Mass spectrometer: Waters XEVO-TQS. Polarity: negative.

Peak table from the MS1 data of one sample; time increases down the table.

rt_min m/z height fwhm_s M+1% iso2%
4.35 312.350 3.6e6 21 - -
4.35 298.842 3.2e6 42 - -
4.35 126.244 3.2e6 21 - -
4.35 314.462 3.0e6 16 - -
4.35 298.522 3.0e6 26 - -
4.35 208.192 3.0e6 37 - -
4.35 127.973 2.5e6 45 - -
4.35 301.595 2.5e6 18 - -
4.35 301.467 2.4e6 18 - -
4.35 210.497 2.3e6 32 - -
4.35 292.249 2.2e6 13 - -
4.35 218.179 1.8e6 18 - -
4.39 204.159 1.3e7 45 - -
4.39 212.865 1.3e7 21 - -
4.39 212.993 1.2e7 21 - -
4.39 303.708 5.8e6 18 - -
4.39 303.387 5.8e6 18 - -
4.39 292.569 5.8e6 16 - -
4.39 303.772 5.2e6 18 - -
4.39 221.572 4.8e6 18 - -
4.39 294.489 4.7e6 21 - -
4.39 303.900 4.7e6 18 - -
4.39 312.478 4.5e6 16 - -
4.39 303.323 4.5e6 18 - -
4.39 303.516 4.5e6 18 - -
4.39 314.334 4.3e6 13 - -
4.39 294.297 4.2e6 18 - -
4.39 292.633 3.9e6 18 - -
4.39 62.027 3.8e6 18 - -
4.39 212.225 3.8e6 21 - -
4.39 301.403 3.7e6 13 - -
4.39 127.845 3.7e6 37 - -
4.39 314.526 3.6e6 13 - -
4.39 207.360 3.4e6 18 - -
4.39 303.195 3.3e6 18 - -
4.39 292.441 3.2e6 18 - -
4.39 221.700 3.1e6 16 - -
4.39 292.953 3.1e6 18 - -
4.39 301.531 3.0e6 13 - -
4.39 217.475 2.9e6 32 - -
4.39 294.361 2.7e6 18 - -
4.39 310.493 2.6e6 16 - -
4.39 222.020 2.4e6 13 - -
4.39 284.246 2.3e6 18 - -
4.39 222.084 2.2e6 16 - -
4.39 301.979 2.1e6 16 - -
4.39 312.990 2.0e6 16 - -
4.39 127.524 1.7e6 26 - -
4.39 204.927 1.3e6 18 - -
4.44 214.530 1.4e7 21 - -
4.44 215.042 1.3e7 26 - -
4.44 203.390 1.3e7 47 - -
4.44 216.386 8.5e6 40 - -
4.44 203.262 6.8e6 40 - -
4.44 207.872 5.4e6 40 - -
4.44 312.606 5.3e6 11 - -
4.44 207.680 4.9e6 47 - -
4.44 303.644 4.7e6 18 - -
4.44 294.873 4.6e6 18 - -
4.44 223.685 4.4e6 24 - -
4.44 200.637 3.9e6 34 - -
4.44 312.414 3.8e6 16 - -
4.44 221.764 3.7e6 18 - -
4.44 207.488 3.7e6 45 - -
4.44 215.234 3.5e6 50 - -
4.44 62.091 3.5e6 13 - -
4.44 61.899 3.4e6 18 - -
4.44 303.131 3.3e6 16 - -
4.44 62.155 3.3e6 13 - -
4.44 61.579 3.3e6 13 - -
4.44 203.198 3.3e6 42 - -
4.44 200.701 3.2e6 34 - -
4.44 221.636 3.2e6 13 - -
4.44 292.697 3.0e6 45 - -
4.44 299.034 3.0e6 37 - -
4.44 292.312 2.8e6 18 - -
4.44 293.017 2.8e6 13 - -
4.44 225.605 2.7e6 16 - -
4.44 61.835 2.5e6 16 - -
4.44 301.211 2.4e6 16 - -
4.44 478.531 2.2e6 21 - -
4.48 213.057 8.7e6 50 - -
4.48 214.338 8.2e6 21 - -
4.48 205.311 8.1e6 26 - -
4.48 204.223 8.0e6 50 - -
4.48 223.813 6.0e6 24 - -
4.48 223.749 5.8e6 32 - -
4.48 303.579 5.5e6 18 - -
4.48 296.538 4.6e6 18 - -
4.48 223.877 4.6e6 24 - -
4.48 294.617 4.1e6 18 - -
4.48 314.718 3.0e6 16 - -
4.48 296.346 2.8e6 18 - -
4.48 294.169 2.2e6 18 - -
4.48 313.054 2.0e6 13 - -
4.52 223.621 5.6e6 24 - -
4.52 223.941 4.3e6 29 - -
4.61 142.058 1.2e7 18 - -
4.61 141.930 1.1e7 21 - -
4.61 142.122 1.1e7 18 - -
